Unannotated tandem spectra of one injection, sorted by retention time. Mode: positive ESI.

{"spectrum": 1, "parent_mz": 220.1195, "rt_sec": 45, "peak_list": [[82.0290, 58], [89.0170, 40], [90.0586, 63], [118.9329, 80], [130.0655, 58], [130.9751, 58], [135.0455, 68], [139.0732, 60], [145.0143, 98], [146.0436, 75], [146.9957, 42], [158.0571, 73], [159.0661, 68], [170.9633, 50], [173.0328, 100], [175.0548, 63], [176.0350, 65], [176.0624, 70], [183.0124, 58], [184.0999, 42], [184.2351, 35], [193.0063, 53], [202.1085, 45]]}

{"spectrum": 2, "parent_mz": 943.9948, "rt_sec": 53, "peak_list": [[146.0632, 8], [220.1181, 8], [412.9514, 9], [419.8520, 5], [451.8817, 7], [495.9435, 9], [502.0259, 8], [530.9267, 8], [539.9009, 6], [596.4654, 11], [624.3929, 8], [633.9870, 7], [656.4554, 6], [694.9207, 7], [699.0148, 10], [719.4350, 9], [735.0469, 10], [759.4716, 9], [766.7275, 7], [776.1805, 8], [778.9688, 7], [781.0972, 5], [797.9346, 8], [812.7137, 9], [874.9016, 6], [888.0878, 7], [894.7507, 4], [943.9952, 100]]}

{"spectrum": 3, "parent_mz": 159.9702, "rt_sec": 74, "peak_list": [[97.9687, 23], [113.9398, 6], [113.9630, 26], [114.0871, 4], [114.9521, 8], [116.9834, 11], [124.9879, 5], [126.0256, 7], [127.0045, 5], [131.9707, 19], [132.1068, 9], [135.9445, 5], [136.9254, 8], [139.0007, 6], [141.9585, 39], [146.0120, 7], [146.9625, 9], [150.9620, 6], [154.9672, 8], [155.9622, 7], [159.9683, 100]]}

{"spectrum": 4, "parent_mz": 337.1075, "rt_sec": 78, "peak_list": [[142.0033, 6], [162.0804, 10], [177.0234, 6], [177.1019, 6], [179.0186, 8], [180.8921, 5], [192.9817, 5], [203.9493, 9], [206.9751, 7], [207.0204, 5], [207.0564, 6], [226.8979, 6], [242.1000, 4], [248.9284, 8], [264.9326, 7], [275.0653, 8], [281.0738, 5], [290.0860, 11], [308.0498, 5], [308.9204, 10], [311.0666, 5], [314.9781, 10], [319.9903, 6], [335.0860, 7], [335.2234, 7], [337.1060, 100]]}

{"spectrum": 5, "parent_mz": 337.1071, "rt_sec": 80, "peak_list": [[103.0759, 7], [116.1288, 6], [122.0301, 6], [136.0629, 5], [155.0315, 4], [168.9822, 7], [173.0958, 4], [177.0769, 13], [187.0128, 7], [189.0107, 6], [198.9664, 6], [199.9830, 6], [209.0196, 7], [210.0582, 6], [218.9838, 10], [222.9921, 7], [229.9657, 4], [236.9843, 5], [255.0496, 9], [262.8532, 6], [266.1164, 4], [272.0992, 4], [277.0255, 8], [278.0377, 11], [278.9554, 4], [281.0367, 7], [292.0075, 4], [314.9733, 27], [320.8872, 5], [337.1040, 100]]}

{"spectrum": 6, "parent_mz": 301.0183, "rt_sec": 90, "peak_list": [[108.0616, 9], [125.0851, 9], [127.0411, 17], [127.9986, 8], [136.0606, 9], [138.0210, 11], [138.9878, 10], [152.0666, 19], [156.0648, 10], [163.9797, 7], [168.0369, 9], [169.0608, 17], [170.0692, 7], [175.0412, 16], [185.0792, 7], [186.0518, 8], [186.0934, 38], [186.1222, 8], [204.0393, 13], [207.0337, 10], [208.9691, 8], [215.9600, 7], [218.9896, 8], [220.0115, 10], [221.0588, 100], [222.0636, 14], [223.0602, 12], [238.9767, 9], [276.0799, 12], [276.9931, 12], [280.0741, 7], [282.0960, 10], [294.0010, 8], [294.0800, 14], [299.2078, 14], [301.0141, 38]]}

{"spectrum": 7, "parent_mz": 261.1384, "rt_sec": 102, "peak_list": [[84.0443, 5], [86.0981, 28], [98.0634, 2], [101.1131, 2], [102.0575, 2], [112.0870, 1], [120.0808, 2], [128.0181, 1], [128.1362, 1], [129.0551, 1], [130.0511, 3], [131.9384, 2], [132.0288, 2], [132.1030, 20], [139.0387, 2], [141.0895, 2], [147.1145, 1], [148.0637, 2], [150.0604, 4], [151.1207, 2], [159.0874, 2], [167.1266, 1], [169.0867, 3], [173.0981, 1], [174.0643, 2], [178.1529, 2], [197.0584, 1], [198.1181, 8], [202.0980, 1], [214.0150, 2], [214.1213, 2], [216.0335, 1], [240.0363, 1], [244.1157, 8], [255.0328, 2], [261.1361, 100]]}

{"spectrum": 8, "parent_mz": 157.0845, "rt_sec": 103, "peak_list": [[95.0858, 11], [112.1136, 16], [130.0625, 9], [141.0668, 4], [143.0289, 7], [157.0863, 100]]}

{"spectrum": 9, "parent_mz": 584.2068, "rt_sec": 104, "peak_list": [[84.0422, 13], [84.0823, 13], [86.0974, 41], [102.0546, 24], [129.1035, 38], [132.0799, 14], [136.0751, 14], [143.0802, 18], [147.0605, 41], [155.0839, 21], [156.0813, 15], [159.0975, 13], [167.1549, 12], [175.0709, 13], [177.0314, 27], [210.0988, 12], [226.1210, 16], [227.1110, 18], [325.1054, 38], [404.9027, 15], [454.1444, 23], [455.1642, 15], [515.7779, 17], [541.2679, 23], [543.4879, 13], [545.7874, 13], [567.2047, 17], [572.3074, 15], [576.3182, 13], [581.6418, 16], [581.7957, 27], [581.9970, 14], [584.2070, 100]]}

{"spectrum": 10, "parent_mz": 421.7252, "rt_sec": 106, "peak_list": [[77.0514, 8], [86.0965, 73], [115.0831, 9], [129.1035, 12], [130.0489, 21], [136.0634, 8], [140.0808, 11], [145.0689, 8], [148.0623, 42], [158.0826, 10], [177.0388, 13], [185.0548, 8], [200.1443, 11], [211.1467, 9], [213.1252, 9], [213.1509, 17], [229.1203, 12], [243.1394, 8], [272.1799, 21], [274.1147, 8], [291.0969, 10], [322.1250, 8], [336.0817, 8], [348.0782, 12], [356.0812, 7], [364.0598, 8], [376.2190, 8], [386.8100, 8], [413.2205, 18], [413.2659, 8], [419.1703, 8], [419.1973, 11], [419.2418, 22], [420.1719, 9], [420.1954, 8], [421.7264, 100]]}

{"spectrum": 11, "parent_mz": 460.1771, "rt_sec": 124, "peak_list": [[86.0965, 5], [93.0551, 5], [107.0840, 6], [132.0521, 4], [135.0848, 7], [145.0627, 9], [153.0955, 11], [162.0256, 8], [177.0350, 31], [179.0516, 10], [183.0527, 6], [188.1699, 5], [209.0811, 5], [215.1094, 5], [228.1054, 5], [235.1577, 4], [243.0366, 7], [290.1709, 6], [300.6862, 4], [306.0505, 5], [308.0908, 16], [319.1084, 5], [331.1393, 12], [332.1422, 5], [383.4306, 5], [385.1330, 7], [385.1563, 9], [397.1417, 5], [407.4303, 4], [445.1560, 5], [450.7758, 5], [457.2708, 6], [458.1999, 6], [458.2375, 5], [458.4523, 5], [460.1776, 100]]}

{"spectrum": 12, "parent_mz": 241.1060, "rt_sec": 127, "peak_list": [[109.0631, 3], [128.1221, 4], [132.0914, 3], [133.1041, 3], [136.0083, 3], [140.0566, 3], [169.0789, 3], [170.0874, 4], [195.1270, 3], [202.1091, 6], [223.1373, 4], [225.1597, 3], [227.8725, 3], [241.1059, 100]]}

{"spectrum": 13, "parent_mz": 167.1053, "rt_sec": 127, "peak_list": [[84.9594, 11], [98.9751, 7], [102.9642, 8], [102.9828, 14], [103.0386, 11], [118.0680, 12], [120.0815, 9], [121.0825, 4], [125.9872, 8], [133.0117, 12], [143.9967, 8], [151.0969, 7], [167.1049, 100]]}

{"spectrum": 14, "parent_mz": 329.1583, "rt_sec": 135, "peak_list": [[127.0208, 2], [132.0159, 2], [139.0052, 4], [141.0888, 2], [141.8786, 2], [143.0883, 2], [149.0650, 5], [152.0299, 2], [157.0154, 7], [163.0756, 2], [163.1510, 2], [175.9744, 3], [185.0474, 13], [195.1013, 7], [195.1435, 3], [197.0409, 5], [199.0923, 2], [213.1376, 2], [239.0553, 2], [243.1232, 2], [255.0863, 6], [257.1143, 2], [268.2742, 2], [272.1116, 2], [282.0159, 2], [285.1034, 2], [286.1039, 2], [304.0367, 2], [307.2064, 2], [309.1568, 2], [309.2387, 3], [313.1747, 2], [319.9860, 3], [327.1756, 3], [327.2387, 2], [329.1575, 100]]}

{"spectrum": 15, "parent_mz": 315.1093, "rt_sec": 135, "peak_list": [[104.0716, 7], [127.0421, 6], [130.0650, 7], [139.0053, 27], [143.0348, 9], [149.0597, 27], [149.0978, 16], [151.0376, 11], [157.0146, 61], [158.0179, 12], [167.0371, 6], [170.9888, 6], [181.0519, 10], [181.1010, 6], [182.0602, 8], [185.0460, 100], [192.1498, 7], [197.0438, 36], [199.0662, 8], [199.0905, 6], [206.2001, 7], [207.1384, 8], [215.0187, 6], [223.0015, 6], [225.0706, 8], [228.0572, 7], [243.0825, 16], [255.0636, 8], [255.0856, 17], [257.0636, 7], [278.0585, 7], [281.1486, 7], [288.1792, 6], [293.0261, 6], [298.1730, 10], [313.1602, 23]]}

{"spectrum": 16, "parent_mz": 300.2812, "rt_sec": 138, "peak_list": [[85.1050, 3], [96.0482, 4], [120.0878, 3], [127.0743, 3], [134.0757, 3], [137.0638, 3], [140.1438, 5], [147.0701, 3], [151.1137, 3], [179.1028, 3], [183.0628, 2], [189.1198, 2], [208.0631, 4], [209.1566, 3], [209.9397, 4], [212.1179, 3], [216.9562, 3], [231.0240, 3], [235.1150, 3], [235.1689, 17], [238.1824, 3], [245.0661, 3], [247.0885, 3], [252.2903, 3], [259.0146, 3], [259.1739, 5], [263.7376, 4], [264.8945, 5], [275.1922, 3], [281.0491, 2], [285.2188, 3], [287.0367, 3], [293.0748, 3], [296.1539, 3], [300.2782, 100]]}

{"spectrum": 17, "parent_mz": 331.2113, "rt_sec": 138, "peak_list": [[84.0837, 7], [93.9018, 11], [109.0993, 16], [121.0723, 8], [127.1083, 9], [128.1146, 9], [147.0883, 6], [149.0607, 26], [149.0929, 7], [159.1084, 8], [165.0902, 9], [167.1062, 13], [172.0323, 8], [193.1210, 10], [199.1171, 10], [199.9967, 6], [214.1102, 8], [216.9428, 7], [224.1389, 9], [228.0886, 7], [232.1348, 12], [235.1410, 7], [248.9393, 14], [269.0446, 8], [271.1335, 8], [273.0922, 10], [281.9976, 15], [283.1066, 11], [285.0739, 7], [285.7864, 6], [293.0079, 7], [306.0421, 8], [315.0967, 10], [329.0595, 8], [329.1962, 54], [331.2094, 100]]}

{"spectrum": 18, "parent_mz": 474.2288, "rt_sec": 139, "peak_list": [[93.0695, 21], [106.0745, 21], [107.0860, 27], [130.0510, 25], [132.0952, 27], [138.0642, 20], [149.1354, 29], [162.0269, 100], [164.0183, 25], [167.1444, 40], [173.0505, 40], [179.0528, 22], [181.1085, 23], [182.9777, 21], [221.0873, 23], [225.1360, 22], [283.0195, 24], [292.2281, 25], [299.1391, 36], [305.2086, 32], [308.0194, 25], [308.0971, 35], [315.9841, 27], [328.1616, 29], [345.1805, 80], [369.8593, 25], [374.2101, 24], [381.1827, 26], [401.1837, 21], [410.6705, 25], [427.5168, 25], [438.0937, 21], [441.8840, 25], [448.2070, 24], [455.0807, 21], [472.1798, 21]]}

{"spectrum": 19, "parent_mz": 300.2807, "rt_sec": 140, "peak_list": [[112.0791, 5], [123.1158, 3], [124.1233, 4], [127.0398, 3], [135.0829, 4], [138.0431, 4], [151.1122, 4], [155.0532, 5], [175.0178, 4], [175.0388, 5], [177.1306, 4], [179.0501, 4], [181.0183, 4], [183.1218, 3], [187.0362, 4], [202.9526, 3], [207.1086, 5], [209.1528, 14], [231.1199, 4], [235.0791, 5], [235.1709, 7], [239.1615, 3], [247.0849, 4], [252.2153, 3], [256.0678, 4], [279.0495, 3], [284.2565, 4], [291.7716, 5], [292.7213, 7], [298.1920, 4], [300.2785, 100]]}

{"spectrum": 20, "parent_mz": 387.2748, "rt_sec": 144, "peak_list": [[75.0446, 7], [76.0417, 7], [82.0761, 6], [137.0482, 5], [173.0560, 5], [178.1210, 21], [182.0005, 4], [183.0262, 5], [183.0753, 6], [186.8252, 9], [190.0346, 4], [193.1357, 6], [193.9835, 5], [203.1247, 8], [204.1120, 4], [205.0463, 11], [205.0750, 10], [205.1322, 100], [206.1370, 7], [230.1536, 6], [248.8854, 7], [255.1808, 5], [258.9286, 4], [266.1212, 5], [277.1806, 6], [283.0596, 5], [283.1903, 4], [284.0360, 4], [310.0894, 6], [331.1707, 6], [349.8735, 5], [356.9955, 4], [362.0934, 5], [385.1295, 6], [385.1790, 12], [385.2951, 6]]}

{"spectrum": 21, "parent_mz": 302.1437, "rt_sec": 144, "peak_list": [[86.0027, 9], [86.0983, 14], [87.0529, 9], [100.0833, 10], [105.0003, 9], [113.0613, 9], [133.0968, 9], [141.0745, 11], [146.0576, 13], [168.1378, 13], [169.0679, 21], [170.1076, 18], [176.0348, 10], [181.1044, 13], [181.9847, 9], [195.0974, 14], [197.0487, 9], [204.0740, 19], [209.1034, 10], [209.1390, 16], [212.1035, 19], [218.0779, 9], [246.1156, 100], [248.1185, 11], [254.1811, 9], [256.0110, 16], [256.0988, 9], [256.1897, 11], [258.9984, 11], [267.2492, 12], [267.9835, 9], [275.1927, 9], [284.2575, 9], [287.1280, 26], [300.1545, 9], [302.1420, 79]]}

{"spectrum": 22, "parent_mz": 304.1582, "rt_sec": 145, "peak_list": [[84.0444, 10], [113.0703, 13], [123.0541, 18], [129.0636, 11], [132.0049, 9], [135.0844, 9], [151.0524, 10], [154.1212, 10], [165.0453, 12], [169.1325, 9], [184.9613, 9], [191.0355, 12], [192.0305, 27], [193.0940, 13], [201.0244, 11], [203.0029, 14], [203.0612, 9], [204.1951, 10], [212.1056, 9], [212.1645, 10], [217.0796, 10], [223.0886, 11], [241.1101, 9], [246.1193, 36], [248.0107, 13], [248.0987, 21], [269.1404, 17], [284.2549, 15], [285.2031, 9], [286.1073, 10], [286.1765, 10], [288.1464, 10], [294.1273, 12], [302.1358, 13], [302.2751, 21], [304.1567, 100]]}

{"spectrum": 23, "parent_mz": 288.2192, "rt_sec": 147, "peak_list": [[83.0855, 8], [84.0865, 9], [85.0285, 25], [86.0339, 22], [94.0344, 7], [119.0870, 7], [127.1156, 9], [144.1040, 12], [148.0070, 8], [152.0352, 9], [157.0228, 11], [158.0954, 6], [167.1365, 12], [175.0059, 10], [175.1331, 7], [192.9981, 8], [205.1273, 7], [210.1055, 8], [215.1490, 9], [220.8857, 7], [229.0619, 8], [230.1527, 8], [232.9845, 10], [233.0971, 6], [241.1410, 8], [242.1473, 13], [243.0937, 9], [253.1414, 9], [259.1130, 6], [261.0213, 6], [265.0345, 8], [268.1966, 6], [271.2158, 8], [286.1979, 7], [286.2786, 7], [288.2170, 100]]}

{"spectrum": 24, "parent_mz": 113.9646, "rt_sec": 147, "peak_list": [[110.9633, 8], [113.9648, 100]]}

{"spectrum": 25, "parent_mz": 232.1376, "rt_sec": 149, "peak_list": [[76.0186, 5], [86.9892, 10], [90.9475, 4], [124.1200, 6], [128.1473, 5], [138.1301, 6], [141.0767, 5], [145.0527, 5], [155.1121, 3], [168.9437, 3], [181.0115, 3], [186.1368, 13], [199.0944, 4], [203.1420, 4], [208.9787, 3], [213.1061, 5], [214.1230, 6], [215.1078, 10], [217.1062, 6], [217.1585, 5], [226.0511, 6], [232.1377, 100]]}

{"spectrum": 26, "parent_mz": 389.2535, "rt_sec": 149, "peak_list": [[113.0648, 5], [120.0712, 5], [133.0650, 4], [137.0567, 5], [143.0882, 6], [145.1056, 4], [147.0665, 11], [149.0303, 4], [158.8592, 4], [177.0924, 6], [182.0955, 7], [184.9916, 6], [190.1281, 5], [203.0601, 4], [210.1787, 4], [228.1225, 4], [228.9271, 4], [229.1534, 6], [233.0363, 4], [235.0696, 6], [258.1232, 4], [268.1833, 4], [320.0134, 5], [324.0342, 4], [331.2174, 4], [340.1085, 6], [346.1393, 4], [355.1824, 6], [359.0624, 5], [362.1122, 4], [363.0747, 5], [371.1669, 5], [381.9669, 6], [387.1153, 5], [387.2390, 8], [389.2513, 100]]}

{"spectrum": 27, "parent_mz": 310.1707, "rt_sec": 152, "peak_list": [[120.0120, 5], [138.0235, 100], [139.0250, 6], [140.0191, 4], [198.0446, 82], [199.0461, 6], [200.0403, 3], [310.1699, 76]]}

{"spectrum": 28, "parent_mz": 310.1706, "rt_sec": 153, "peak_list": [[120.0137, 3], [138.0228, 69], [139.0257, 3], [140.0207, 4], [198.0010, 1], [198.0448, 56], [199.0430, 2], [200.0408, 2], [310.1709, 100]]}

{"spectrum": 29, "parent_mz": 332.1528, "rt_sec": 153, "peak_list": [[95.0839, 5], [110.1033, 5], [125.0451, 4], [135.8334, 6], [148.0068, 5], [149.0637, 11], [160.0053, 21], [160.0623, 4], [160.9983, 4], [180.9015, 4], [196.0184, 5], [198.1094, 4], [201.0546, 5], [211.1207, 5], [218.1261, 5], [220.0284, 23], [221.0977, 5], [222.0181, 6], [228.1187, 4], [239.1066, 5], [241.0801, 5], [245.0330, 5], [259.0209, 7], [261.1129, 5], [264.1265, 4], [279.2731, 4], [282.0013, 4], [295.1020, 7], [313.1067, 4], [313.1387, 5], [316.2001, 4], [322.6875, 5], [323.1612, 6], [330.1378, 5], [330.2204, 13], [332.1506, 100]]}

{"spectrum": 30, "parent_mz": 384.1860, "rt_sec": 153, "peak_list": [[101.0759, 6], [121.0670, 5], [123.0847, 5], [133.0991, 5], [138.0200, 5], [140.9718, 6], [147.1161, 4], [149.1021, 5], [152.0033, 8], [161.9580, 5], [177.1230, 7], [179.1001, 5], [187.0846, 7], [188.0849, 5], [192.0347, 9], [205.1283, 5], [217.1617, 14], [229.0747, 6], [233.1926, 100], [234.1657, 5], [234.1963, 7], [244.0682, 5], [247.0717, 5], [259.1666, 14], [260.1735, 6], [265.9983, 5], [288.1705, 5], [309.0279, 5], [328.1187, 10], [329.1365, 6], [341.0962, 8], [342.1777, 33], [365.2134, 8], [381.2386, 8], [382.1005, 6], [384.1854, 75]]}

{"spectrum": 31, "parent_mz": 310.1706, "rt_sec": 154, "peak_list": [[79.0548, 6], [87.0281, 5], [117.0577, 5], [138.0228, 100], [139.1139, 4], [140.0194, 6], [155.1822, 6], [156.0134, 5], [156.0814, 10], [158.1100, 5], [168.1721, 5], [176.0412, 5], [180.0334, 5], [191.0581, 4], [195.1227, 5], [196.1003, 7], [198.0483, 71], [198.1073, 5], [199.0448, 9], [221.0524, 8], [221.1151, 5], [221.1607, 6], [222.1116, 8], [234.0005, 4], [235.0129, 4], [237.0784, 7], [239.1381, 4], [245.1058, 5], [258.0280, 7], [262.0554, 5], [266.1245, 5], [272.0160, 6], [286.9764, 5], [292.1904, 4], [293.2154, 5], [310.1696, 87]]}

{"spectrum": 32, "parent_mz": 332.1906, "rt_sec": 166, "peak_list": [[93.0698, 9], [109.1046, 11], [118.0840, 8], [120.9669, 8], [127.0736, 9], [135.0816, 9], [135.1181, 10], [137.1351, 12], [149.0587, 27], [151.0641, 12], [152.9888, 11], [159.0447, 11], [165.1212, 12], [172.1398, 15], [176.1167, 8], [185.1386, 13], [190.1647, 8], [196.1154, 9], [207.1363, 8], [220.1734, 8], [221.1350, 13], [248.9366, 8], [258.0863, 8], [259.1024, 8], [260.1031, 8], [279.2346, 15], [280.2328, 8], [281.8539, 13], [286.1921, 12], [287.1566, 9], [297.2512, 9], [315.1681, 19], [330.2087, 19], [330.2608, 10], [330.3097, 18], [332.1879, 100]]}

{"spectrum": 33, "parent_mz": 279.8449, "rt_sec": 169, "peak_list": [[84.0807, 21], [86.1006, 24], [95.0889, 28], [137.1362, 13], [138.0436, 13], [174.0169, 14], [184.0831, 18], [187.0996, 22], [189.1332, 15], [197.0593, 15], [203.0853, 12], [211.2066, 14], [225.0337, 14], [229.1331, 18], [235.1189, 14], [237.1112, 13], [241.0240, 11], [242.0785, 14], [243.0852, 11], [255.1612, 13], [261.0595, 14], [261.1866, 14], [264.1752, 16], [269.8462, 39], [271.1454, 14], [274.1670, 32], [276.9950, 16], [278.1251, 12], [279.8472, 100]]}

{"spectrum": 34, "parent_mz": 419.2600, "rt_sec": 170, "peak_list": [[118.0728, 10], [121.0661, 9], [130.0670, 8], [140.9519, 11], [147.1136, 10], [181.1277, 8], [196.0513, 9], [235.1407, 10], [245.1005, 7], [246.1518, 8], [246.9904, 8], [254.1201, 10], [278.9065, 11], [281.2014, 8], [299.1295, 9], [304.0607, 7], [318.2012, 8], [318.2188, 10], [325.1947, 11], [339.0591, 10], [342.1570, 10], [346.1138, 9], [371.6641, 11], [391.0304, 8], [392.2309, 9], [395.7144, 7], [395.7494, 8], [396.3944, 7], [401.2963, 13], [403.2133, 7], [404.2546, 14], [410.2587, 18], [410.7520, 16], [411.7539, 7], [417.2275, 24], [419.2614, 100]]}

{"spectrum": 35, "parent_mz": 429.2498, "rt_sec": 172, "peak_list": [[119.0905, 15], [130.0489, 12], [144.0892, 14], [153.0547, 26], [181.0496, 34], [191.1069, 49], [192.1099, 15], [201.1730, 12], [209.1200, 49], [209.1879, 13], [210.1199, 17], [219.1016, 14], [237.1140, 90], [238.1154, 54], [251.0019, 20], [265.0683, 11], [265.1781, 16], [293.1747, 100], [294.1791, 16], [307.7007, 12], [317.1637, 12], [318.6877, 11], [320.2209, 12], [325.6552, 10], [354.0604, 12], [363.6780, 15], [368.4448, 13], [381.7167, 12], [384.1670, 11], [397.8028, 13], [411.1501, 12], [411.2406, 80], [412.2432, 26], [427.2133, 18], [427.2599, 15], [427.3396, 13]]}

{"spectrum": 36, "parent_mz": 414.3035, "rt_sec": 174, "peak_list": [[111.1186, 4], [129.1023, 17], [157.0635, 5], [158.1214, 5], [160.0598, 4], [175.1468, 11], [199.0397, 6], [204.9987, 6], [209.9574, 4], [221.0183, 5], [225.1087, 5], [225.1363, 5], [240.2340, 7], [243.1459, 9], [244.1663, 6], [262.1831, 7], [263.1727, 4], [265.0138, 6], [281.1718, 4], [290.1633, 7], [291.6797, 6], [298.2412, 5], [302.0833, 5], [307.0863, 5], [338.1516, 5], [348.1761, 5], [375.2634, 5], [379.0031, 4], [384.2741, 5], [388.9952, 9], [394.1283, 8], [395.2397, 5], [412.1857, 7], [412.2126, 5], [412.3041, 5], [414.3033, 100]]}

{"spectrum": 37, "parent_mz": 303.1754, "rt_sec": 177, "peak_list": [[87.0268, 10], [101.0453, 6], [116.0165, 8], [129.0753, 5], [142.0321, 5], [143.1659, 10], [154.1646, 8], [155.9282, 8], [156.9956, 5], [161.0930, 6], [163.1487, 7], [165.1679, 5], [170.0933, 11], [174.0210, 5], [183.1212, 13], [185.0117, 6], [200.1398, 16], [201.1527, 6], [202.1416, 7], [203.1723, 6], [219.1051, 6], [221.0241, 6], [227.0327, 7], [230.0100, 6], [233.0674, 5], [237.0150, 8], [242.2461, 6], [250.0364, 10], [261.0108, 5], [284.2521, 10], [286.1562, 7], [286.2868, 5], [287.2393, 8], [289.9579, 5], [301.0295, 8], [303.1747, 100]]}

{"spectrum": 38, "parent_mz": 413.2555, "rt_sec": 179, "peak_list": [[85.0287, 50], [87.0461, 10], [107.0880, 12], [131.0502, 10], [142.0894, 12], [155.1108, 9], [161.1004, 10], [175.1127, 22], [177.0854, 10], [182.0300, 10], [202.1165, 14], [203.1112, 12], [204.0984, 13], [204.1802, 10], [205.0978, 11], [219.0890, 34], [221.1171, 100], [222.1245, 25], [251.1272, 10], [273.0522, 13], [275.0799, 9], [277.1493, 9], [277.1876, 26], [335.1096, 11], [341.0479, 9], [352.3106, 10], [359.1663, 13], [393.2378, 10], [395.2411, 56], [396.2427, 18], [397.2258, 9], [405.7390, 9], [406.9995, 10], [411.2085, 27], [411.2847, 33], [413.2578, 59]]}

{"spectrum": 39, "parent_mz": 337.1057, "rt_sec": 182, "peak_list": [[81.0688, 8], [100.0845, 13], [125.0973, 9], [129.0533, 9], [129.0912, 7], [131.0544, 7], [159.0751, 11], [161.1280, 10], [164.9875, 10], [165.1022, 8], [169.0353, 16], [171.1460, 9], [180.9939, 9], [183.1412, 11], [203.1808, 14], [209.0362, 10], [211.1438, 9], [224.1561, 10], [229.1632, 9], [242.1420, 10], [250.9339, 7], [258.0415, 9], [277.1634, 9], [277.2575, 7], [282.1729, 11], [288.1028, 12], [294.2472, 8], [299.1984, 10], [304.0352, 12], [310.6760, 9], [317.1314, 10], [327.0830, 7], [334.8784, 7], [335.1769, 22], [335.2238, 44], [337.1081, 100]]}

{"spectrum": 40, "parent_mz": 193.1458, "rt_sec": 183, "peak_list": [[82.0643, 22], [83.0480, 4], [83.0730, 100], [84.0792, 28], [96.0718, 3], [122.0831, 6], [123.1236, 5], [128.0655, 5], [129.0478, 3], [129.0611, 2], [134.0148, 3], [134.9770, 4], [136.0766, 4], [138.0197, 4], [138.1320, 18], [139.0641, 4], [139.1008, 2], [146.0293, 3], [146.0686, 4], [146.9981, 3], [149.0090, 3], [152.0198, 4], [155.9959, 3], [158.0553, 4], [160.0288, 4], [166.0820, 3], [169.0413, 3], [174.0413, 3], [175.0282, 7], [175.0849, 3], [176.0605, 3], [176.1449, 3], [177.0930, 3], [177.1286, 3], [193.1446, 3]]}

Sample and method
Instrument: maXis
This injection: run type: pooled QC
Data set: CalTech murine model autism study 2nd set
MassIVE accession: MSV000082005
